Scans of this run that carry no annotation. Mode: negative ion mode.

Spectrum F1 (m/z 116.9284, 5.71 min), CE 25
Product m/z | intensity
---: | ---:
52.9174 | 1
59.0136 | 1
73.0291 | 12
84.8893 | 1
94.0440 | 1
99.0086 | 1
99.9255 | 45
103.1069 | 1
105.1141 | 1
116.9282 | 100

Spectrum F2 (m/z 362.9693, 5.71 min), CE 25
Product m/z | intensity
---: | ---:
118.9922 | 4
150.9094 | 1
150.9322 | 1
150.9414 | 1
168.9893 | 12
201.0713 | 1
202.0788 | 100
202.1013 | 10
202.1138 | 3
202.2000 | 1
202.8864 | 5
318.9800 | 9
319.9835 | 1

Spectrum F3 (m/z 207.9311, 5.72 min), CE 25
Product m/z | intensity
---: | ---:
101.9407 | 3
106.8490 | 1
117.9354 | 2
145.9307 | 4
150.9383 | 3
150.9613 | 2
202.0382 | 4
202.0788 | 100
202.1011 | 10
202.1135 | 3

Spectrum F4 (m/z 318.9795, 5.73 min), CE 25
Product m/z | intensity
---: | ---:
80.9208 | 1
118.9923 | 19
119.8908 | 1
168.9893 | 48
201.0712 | 1
202.0788 | 100
202.1005 | 10
202.1146 | 4
202.8889 | 2
243.7557 | 1
289.2596 | 1
318.9797 | 31

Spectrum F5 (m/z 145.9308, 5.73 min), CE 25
Product m/z | intensity
---: | ---:
54.9964 | 49
83.0498 | 80
86.0803 | 54
99.9255 | 83
100.9333 | 100
101.0606 | 58
140.8698 | 57

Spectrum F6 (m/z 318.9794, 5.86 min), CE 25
Product m/z | intensity
---: | ---:
110.8941 | 1
118.9923 | 21
168.9893 | 49
169.9924 | 1
201.0713 | 2
201.7986 | 1
201.9800 | 2
202.0788 | 100
202.1012 | 11
202.1073 | 6
202.1136 | 4
202.8873 | 3
209.8065 | 1
216.8618 | 1
234.0006 | 1
238.9249 | 1
318.9798 | 37

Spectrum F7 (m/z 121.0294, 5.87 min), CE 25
Product m/z | intensity
---: | ---:
61.7355 | 6
69.2959 | 6
72.9653 | 6
73.4267 | 6
81.4562 | 5
89.6837 | 5
92.0267 | 7
121.0292 | 100

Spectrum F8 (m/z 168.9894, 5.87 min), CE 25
Product m/z | intensity
---: | ---:
53.9645 | 4
55.0791 | 4
68.9161 | 4
71.8948 | 4
79.0708 | 3
85.9060 | 4
120.1001 | 3
122.1216 | 4
131.1111 | 3
152.0325 | 4
168.9893 | 100

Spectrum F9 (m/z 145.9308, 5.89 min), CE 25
Product m/z | intensity
---: | ---:
53.8930 | 36
65.0923 | 46
65.9900 | 44
83.0500 | 100
101.0606 | 76
102.9251 | 44
130.8362 | 43

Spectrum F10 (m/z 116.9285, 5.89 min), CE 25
Product m/z | intensity
---: | ---:
51.9135 | 1
68.0683 | 1
73.0291 | 11
99.0086 | 1
99.9255 | 51
100.9256 | 8
116.9282 | 100

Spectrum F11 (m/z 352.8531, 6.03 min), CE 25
Product m/z | intensity
---: | ---:
68.9552 | 1
102.9485 | 3
102.9552 | 1
111.1131 | 1
118.9436 | 2
146.9385 | 5
174.8788 | 2
202.0788 | 100
202.1011 | 9
202.1078 | 5
202.1199 | 2
202.8886 | 2
218.8686 | 2

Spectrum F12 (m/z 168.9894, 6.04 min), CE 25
Product m/z | intensity
---: | ---:
85.9346 | 4
99.1221 | 3
143.0001 | 4
168.9893 | 100

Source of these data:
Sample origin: Homo sapiens
Mass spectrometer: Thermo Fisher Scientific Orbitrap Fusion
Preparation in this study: Milk and stool extracted with ice-cold methanol (stool in methanol:water 1:1, bead-beaten), diluted 1:10; reversed-phase Luna C18 LC, Orbitrap Fusion, positive and negative mode, 120,000 resolution.
Extract: methanol
Material: infant stool
Clinical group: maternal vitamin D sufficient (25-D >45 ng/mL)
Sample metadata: sample source: Infant Stool MS Ionization; chromatography: Reversed phase; Phenomenex Luna C18 (100 mm x 1 mm, 3-micron, 100 angstrom Pore)
Dataset: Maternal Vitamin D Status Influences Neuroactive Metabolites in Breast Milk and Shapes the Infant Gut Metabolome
